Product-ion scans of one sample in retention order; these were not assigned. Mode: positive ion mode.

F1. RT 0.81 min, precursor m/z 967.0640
238.9520:21 565.9625:22 566.9750:21 678.9878:20 743.9093:22 922.0085:100 922.1921:19 923.0225:21 923.9942:37 962.9901:18

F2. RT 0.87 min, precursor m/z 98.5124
98.5144:100 98.9944:37

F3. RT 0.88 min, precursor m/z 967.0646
229.9153:21 472.9435:15 554.8606:18 615.9534:18 677.9605:17 789.9674:22 815.6385:17 854.0682:16 880.3879:19 922.0128:100

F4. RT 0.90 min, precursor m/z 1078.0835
76.1068:25 96.9285:20 155.0527:19 157.0831:100 158.0839:19 249.0338:20 522.8616:22 761.3273:30 772.4752:22 989.8486:20

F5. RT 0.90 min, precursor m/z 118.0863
98.9568:16 118.0870:100

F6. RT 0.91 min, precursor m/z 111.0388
90.5206:15 91.9066:10 96.7348:27 98.5129:100 98.8106:10 99.0102:20 99.5313:27 108.5338:13

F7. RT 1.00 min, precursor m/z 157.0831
97.0695:21 102.9737:16 107.9113:20 110.0726:25 111.8601:12 157.0838:100

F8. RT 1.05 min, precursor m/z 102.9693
89.9711:11 97.0283:100 100.0345:50

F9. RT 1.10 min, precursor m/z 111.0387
74.9785:49 87.0047:44 91.0301:78 96.0098:68 99.0142:100 99.8865:13 100.0294:57

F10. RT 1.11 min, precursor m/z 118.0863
100.0255:21 118.0860:100

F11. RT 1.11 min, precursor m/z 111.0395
75.8780:27 87.0052:100 88.0188:26 93.0421:19 96.0086:31 97.0291:28 99.0113:35 99.8785:8 100.0295:23

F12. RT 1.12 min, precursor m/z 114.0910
85.0288:51 94.9462:12 114.0937:100

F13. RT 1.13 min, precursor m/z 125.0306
88.0225:100 89.9389:60 97.0087:27 107.9525:68 113.0384:61 125.0286:16

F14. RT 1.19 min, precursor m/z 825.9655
223.8844:73 261.8977:61 329.9859:90 407.9097:100 509.9864:79 743.0570:76 754.9335:67 758.1924:71 761.0908:66 822.0146:63

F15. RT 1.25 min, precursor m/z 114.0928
84.9701:19 114.0906:100

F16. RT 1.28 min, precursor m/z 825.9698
246.9175:71 247.8931:80 469.5427:88 581.0143:66 581.9418:87 581.9827:85 583.9195:61 693.9504:57 749.7755:57 825.9681:100

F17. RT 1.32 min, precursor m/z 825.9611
449.9031:42 453.9474:48 457.9843:43 564.9644:41 582.9568:45 633.0671:41 756.1033:39 782.2187:44 823.0128:42 825.9710:100

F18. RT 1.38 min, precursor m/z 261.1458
86.9330:100 132.1025:90 137.0547:38 157.1041:85 185.0478:52 200.0512:56 200.1637:39 238.9364:42 245.0843:72 258.9658:38

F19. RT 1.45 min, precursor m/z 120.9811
84.9592:100 102.9684:40 109.9800:25

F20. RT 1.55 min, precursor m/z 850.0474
236.9615:30 267.9972:26 320.9237:37 459.9476:26 525.8841:25 662.0926:28 675.9682:25 678.9559:26 808.0040:100 847.9730:24

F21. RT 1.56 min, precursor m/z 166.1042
84.9579:55 95.0858:47 121.1033:59 124.0879:100 132.0441:55 143.9751:66 147.0806:40 148.0176:51 148.9744:42 151.1071:66

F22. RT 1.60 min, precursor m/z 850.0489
299.9291:31 303.9638:36 319.9344:36 320.9059:31 451.9461:33 675.9649:31 693.9924:31 764.5116:34 789.4686:33 808.0016:100

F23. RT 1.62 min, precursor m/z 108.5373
87.0036:100 91.9485:50 98.9489:7 99.1131:19 99.8705:14 105.0130:45

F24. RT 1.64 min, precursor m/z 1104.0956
183.0994:100 184.0997:39 283.1361:42 401.8857:47 605.6896:36 644.5880:49 683.9115:46 714.0089:37 943.9832:43 944.9720:40

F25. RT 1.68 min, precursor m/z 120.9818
84.9642:100 92.9424:22

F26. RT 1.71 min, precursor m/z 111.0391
87.0034:78 88.0147:33 88.0214:57 96.0103:60 97.0284:45 99.0118:100 111.0374:26

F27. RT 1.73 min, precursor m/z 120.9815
84.9610:70 88.0244:100 100.0315:75 102.9685:77 104.0070:60 120.9808:52

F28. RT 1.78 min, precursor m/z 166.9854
84.9573:41 102.9675:61 126.9722:40 147.9667:50 148.9768:35 149.0854:62 150.0877:41 151.0946:100 166.9884:44

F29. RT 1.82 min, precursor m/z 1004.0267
444.7607:32 475.9047:33 549.0641:32 677.1696:34 686.0704:41 711.3233:42 809.0765:31 907.9506:27 943.9944:100 945.0010:35

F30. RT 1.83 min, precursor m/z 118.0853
116.8727:26 118.0858:100 118.1031:21 118.1225:30

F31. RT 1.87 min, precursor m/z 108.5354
86.0050:49 87.0034:100 89.9635:10 90.9504:22 96.0068:38 96.1315:12

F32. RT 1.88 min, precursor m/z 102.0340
84.9591:40 88.0237:100 88.1064:7 97.0244:48

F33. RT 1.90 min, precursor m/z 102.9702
79.0164:100 90.5262:31

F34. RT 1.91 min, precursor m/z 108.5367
82.8740:19 89.5059:9 89.6150:18 90.0313:9 90.9448:53 97.5151:77 98.5107:100 106.2983:9 106.5177:31

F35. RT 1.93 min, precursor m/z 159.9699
89.9371:42 113.9634:90 115.9590:44 118.0794:65 131.9710:57 141.0986:54 141.9604:100 143.0772:49 143.1082:50 159.9726:80

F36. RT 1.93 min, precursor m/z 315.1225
129.1024:22 149.0651:100 150.0659:36 182.9014:21 200.0849:22 206.0906:21 254.9474:24 267.9159:25 279.0434:20 297.1539:22

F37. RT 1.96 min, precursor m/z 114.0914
91.6818:48 114.0910:100

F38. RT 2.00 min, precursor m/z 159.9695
97.9725:15 113.9621:31 114.0957:43 115.9762:38 125.9931:37 132.9824:43 141.0468:44 141.0914:39 141.9564:29 159.9661:100

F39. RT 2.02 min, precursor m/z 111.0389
87.0046:100 88.0244:16 91.9466:26 96.0083:54 99.0170:93 99.9342:19 102.0293:52

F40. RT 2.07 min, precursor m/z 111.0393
87.0015:83 96.0077:76 99.0122:100 99.0834:18

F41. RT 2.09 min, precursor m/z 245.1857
86.0972:60 90.9751:60 127.1112:37 130.0892:45 164.0972:38 187.0978:34 199.1889:40 225.9954:31 230.1444:45 245.1831:100

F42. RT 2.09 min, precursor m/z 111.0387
79.0217:21 87.0049:49 88.0058:58 90.0503:13 96.0082:100 98.9825:56 99.0164:59 99.0308:45 99.1329:38 111.0395:60

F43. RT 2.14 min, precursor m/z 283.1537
97.0635:49 97.1047:62 117.0856:47 175.0958:40 201.1266:41 218.0719:50 223.1059:52 242.8889:50 267.1518:42 283.1548:100

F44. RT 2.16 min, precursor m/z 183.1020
97.0616:27 123.0790:28 140.0521:27 141.9594:45 156.1381:27 159.9693:100 160.9773:27 165.0956:31 177.9774:36 183.1037:74

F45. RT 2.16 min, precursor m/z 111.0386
74.9716:52 78.0018:92 87.0020:100 97.0342:71 99.0161:73 100.0494:13 108.1096:73

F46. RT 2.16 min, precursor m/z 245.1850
86.0974:81 125.9863:58 151.1222:100 174.0557:77 178.9707:59 185.1208:77 205.0844:65 210.1947:54 225.1654:81 230.1021:68

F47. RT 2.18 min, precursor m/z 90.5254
79.3437:18 79.5173:44 88.0225:100

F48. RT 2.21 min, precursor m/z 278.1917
130.0551:88 137.0919:72 178.0756:71 185.0883:71 187.0896:79 189.0388:68 214.1443:100 219.1241:69 235.1656:87 247.0144:85

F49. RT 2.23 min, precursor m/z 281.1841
89.0580:43 107.0477:22 156.1351:27 184.8666:32 196.1257:22 223.1785:24 242.2387:23 251.1243:24 268.0670:26 281.1831:100

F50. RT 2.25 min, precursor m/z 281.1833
126.0532:19 156.1370:19 157.1364:18 178.1205:24 211.9419:18 223.2008:18 252.2248:20 258.0387:21 278.0821:20 281.1844:100

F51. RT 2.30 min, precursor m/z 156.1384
114.9657:18 120.9743:22 124.0990:3 129.1092:24 133.0030:28 138.9978:30 153.9555:29 156.1375:100

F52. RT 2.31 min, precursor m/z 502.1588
137.0616:60 165.9511:28 220.9347:30 239.0746:25 280.1337:33 382.4594:29 407.0672:28 455.0577:24 498.4301:26 502.1620:100

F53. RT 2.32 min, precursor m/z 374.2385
89.0570:31 101.0602:26 107.0683:30 149.0570:52 151.0978:29 165.1353:32 194.0489:26 197.0596:26 272.1693:32 357.2131:100

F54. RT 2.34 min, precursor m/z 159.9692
97.9703:92 100.0773:42 108.8779:5 113.9662:70 114.9637:44 118.0686:45 123.0847:67 132.0784:41 141.9567:100 159.9723:62

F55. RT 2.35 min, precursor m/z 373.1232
133.0891:47 147.1121:64 149.0789:50 178.0704:54 185.0992:46 185.1614:51 209.1326:66 316.2155:42 357.2101:76 358.2200:100

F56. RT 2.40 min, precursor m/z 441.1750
136.0604:38 141.0798:55 177.1140:42 208.1133:36 265.1443:52 381.0573:35 396.2310:35 425.3161:35 439.2319:37 441.1774:100

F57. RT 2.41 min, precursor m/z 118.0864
99.0419:14 118.0871:100

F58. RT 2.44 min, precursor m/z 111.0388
87.0046:100 88.0224:42 96.0080:79 99.0161:45

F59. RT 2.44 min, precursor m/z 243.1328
84.0400:76 86.0958:68 123.1199:71 137.0523:57 141.0715:76 172.9951:59 183.1408:67 191.1520:57 197.1262:100 201.9337:71

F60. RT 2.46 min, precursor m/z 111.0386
87.0108:59 88.0244:33 96.0108:34 99.0102:100 105.0171:42 106.0320:35

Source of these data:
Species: Homo sapiens
MS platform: maXis
Treatment: personal products resumed
Time: week 9
Material: skin swab, Arm
Clinical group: healthy
Method: C18 positive ESI, maXis Q-TOF
Data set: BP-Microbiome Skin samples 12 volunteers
